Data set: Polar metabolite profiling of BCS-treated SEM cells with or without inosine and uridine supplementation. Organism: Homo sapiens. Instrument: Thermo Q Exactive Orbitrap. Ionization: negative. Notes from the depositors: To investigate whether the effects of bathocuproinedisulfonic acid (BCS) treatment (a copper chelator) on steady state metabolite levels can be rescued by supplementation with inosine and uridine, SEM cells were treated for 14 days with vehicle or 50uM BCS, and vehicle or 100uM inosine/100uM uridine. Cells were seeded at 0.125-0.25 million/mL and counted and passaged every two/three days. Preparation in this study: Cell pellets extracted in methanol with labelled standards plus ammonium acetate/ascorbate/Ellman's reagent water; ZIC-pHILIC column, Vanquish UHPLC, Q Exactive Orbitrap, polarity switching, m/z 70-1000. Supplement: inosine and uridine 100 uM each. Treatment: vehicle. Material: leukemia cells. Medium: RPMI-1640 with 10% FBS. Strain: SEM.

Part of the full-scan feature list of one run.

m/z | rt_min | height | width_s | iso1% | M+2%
183.988 | 6.45 | 8.0e4 | 6 | - | -
75.009 | 6.47 | 1.3e6 | 13 | - | -
476.085 | 6.47 | 1.3e6 | 16 | 18 | 14
523.074 | 6.47 | 7.4e5 | 37 | 28 | -
419.065 | 6.47 | 3.8e5 | 17 | - | -
574.110 | 6.47 | 1.8e5 | 15 | - | -
251.077 | 6.47 | 1.7e5 | 39 | - | -
441.052 | 6.47 | 1.2e5 | 16 | - | -
221.067 | 6.47 | 1.1e5 | 10 | - | -
372.026 | 6.47 | 1.0e5 | 7 | - | -
215.020 | 6.49 | 1.3e6 | 16 | - | -
88.004 | 6.49 | 1.3e6 | 9 | - | -
398.058 | 6.49 | 3.2e5 | 22 | - | -
474.086 | 6.49 | 1.3e5 | 12 | - | -
505.064 | 6.51 | 1.3e6 | 21 | - | -
575.107 | 6.51 | 6.8e5 | 13 | 31 | -
295.885 | 6.51 | 3.5e5 | 29 | - | -
297.883 | 6.51 | 2.5e5 | 39 | - | -
571.076 | 6.51 | 1.8e5 | 12 | - | -
151.997 | 6.51 | 1.4e5 | 10 | - | -
420.058 | 6.51 | 1.3e5 | 10 | - | -
129.026 | 6.51 | 1.2e5 | 9 | - | -
322.047 | 6.51 | 1.0e5 | 17 | - | -
323.043 | 6.52 | 4.8e5 | 23 | - | -
349.058 | 6.52 | 3.6e5 | 29 | - | -
421.054 | 6.52 | 3.5e5 | 15 | - | -
225.041 | 6.52 | 2.4e5 | 20 | - | -
170.011 | 6.52 | 2.0e5 | 57 | - | -
191.057 | 6.52 | 1.9e5 | 13 | - | -
538.085 | 6.52 | 1.4e5 | 16 | - | -
602.003 | 6.52 | 1.2e5 | 12 | - | -
432.083 | 6.52 | 9.5e4 | 7 | - | -
156.014 | 6.52 | 8.2e4 | 13 | - | -
94.981 | 6.54 | 1.5e6 | 13 | - | -
339.200 | 6.54 | 6.7e5 | 73 | 29 | -
479.085 | 6.54 | 6.0e5 | 27 | 22 | -
405.060 | 6.54 | 1.3e5 | 7 | - | -
185.046 | 6.54 | 1.2e5 | 21 | - | -
849.611 | 6.54 | 1.2e5 | 16 | - | -
196.980 | 6.56 | 1.3e6 | 5 | - | -
394.944 | 6.56 | 1.3e6 | 9 | - | -
131.036 | 6.56 | 1.2e6 | 14 | - | -
261.981 | 6.56 | 1.2e6 | 5 | - | -
232.974 | 6.56 | 1.2e6 | 5 | - | -
155.001 | 6.56 | 1.1e6 | 9 | - | -
174.985 | 6.56 | 9.7e5 | 8 | - | -
200.018 | 6.56 | 9.1e5 | 5 | - | -
408.047 | 6.56 | 8.4e5 | 27 | - | -
155.994 | 6.56 | 7.4e5 | 9 | - | -
228.013 | 6.56 | 7.3e5 | 5 | - | -
227.005 | 6.56 | 7.2e5 | 6 | - | -
242.982 | 6.56 | 6.8e5 | 7 | - | -
213.992 | 6.56 | 6.6e5 | 6 | - | -
233.982 | 6.56 | 5.9e5 | 5 | - | -
199.011 | 6.56 | 5.4e5 | 10 | - | -
242.013 | 6.56 | 4.9e5 | 6 | - | -
193.008 | 6.56 | 4.7e5 | 5 | - | -
205.987 | 6.56 | 4.6e5 | 9 | - | -
427.054 | 6.56 | 4.5e5 | 16 | - | -
212.076 | 6.56 | 4.1e5 | 78 | - | -
245.982 | 6.56 | 4.1e5 | 9 | - | -
124.995 | 6.56 | 4.0e5 | 7 | - | -
321.985 | 6.56 | 3.9e5 | 9 | - | -
506.068 | 6.56 | 3.8e5 | 19 | - | -
364.054 | 6.56 | 3.7e5 | 30 | - | -
293.176 | 6.56 | 3.6e5 | 66 | - | -
154.964 | 6.56 | 3.6e5 | 8 | - | -
394.759 | 6.56 | 3.5e5 | 9 | - | -
230.982 | 6.56 | 3.5e5 | 12 | - | -
504.066 | 6.56 | 3.5e5 | 16 | - | -
217.987 | 6.56 | 3.3e5 | 9 | - | -
395.994 | 6.56 | 3.3e5 | 10 | - | -
256.237 | 6.56 | 3.3e5 | 63 | - | -
435.078 | 6.56 | 3.1e5 | 23 | - | -
176.029 | 6.56 | 3.0e5 | 10 | - | -
375.038 | 6.56 | 2.9e5 | 13 | - | -
520.075 | 6.56 | 2.8e5 | 16 | - | -
813.925 | 6.56 | 2.5e5 | 7 | - | -
302.052 | 6.56 | 2.4e5 | 14 | - | -
178.993 | 6.56 | 2.3e5 | 47 | - | -
335.016 | 6.56 | 2.2e5 | 23 | - | -
164.990 | 6.56 | 2.1e5 | 21 | - | -
312.172 | 6.56 | 2.1e5 | 42 | - | -
229.036 | 6.56 | 1.9e5 | 36 | - | -
306.967 | 6.56 | 1.9e5 | 12 | - | -
185.970 | 6.56 | 1.9e5 | 8 | - | -
253.093 | 6.56 | 1.9e5 | 20 | - | -
232.046 | 6.56 | 1.6e5 | 23 | - | -
372.958 | 6.56 | 1.5e5 | 13 | - | -
411.047 | 6.56 | 1.5e5 | 12 | - | -
129.032 | 6.56 | 1.3e5 | 56 | - | -
503.085 | 6.56 | 1.2e5 | 17 | - | -
199.992 | 6.56 | 1.2e5 | 13 | - | -
212.974 | 6.56 | 1.1e5 | 21 | - | -
223.046 | 6.58 | 2.2e5 | 28 | - | -
808.122 | 6.58 | 1.3e5 | 17 | - | -
202.037 | 6.58 | 1.3e5 | 24 | - | -
249.025 | 6.58 | 1.2e5 | 8 | - | -
283.264 | 6.60 | 5.7e5 | 94 | 24 | -
382.063 | 6.60 | 4.8e5 | 24 | - | -
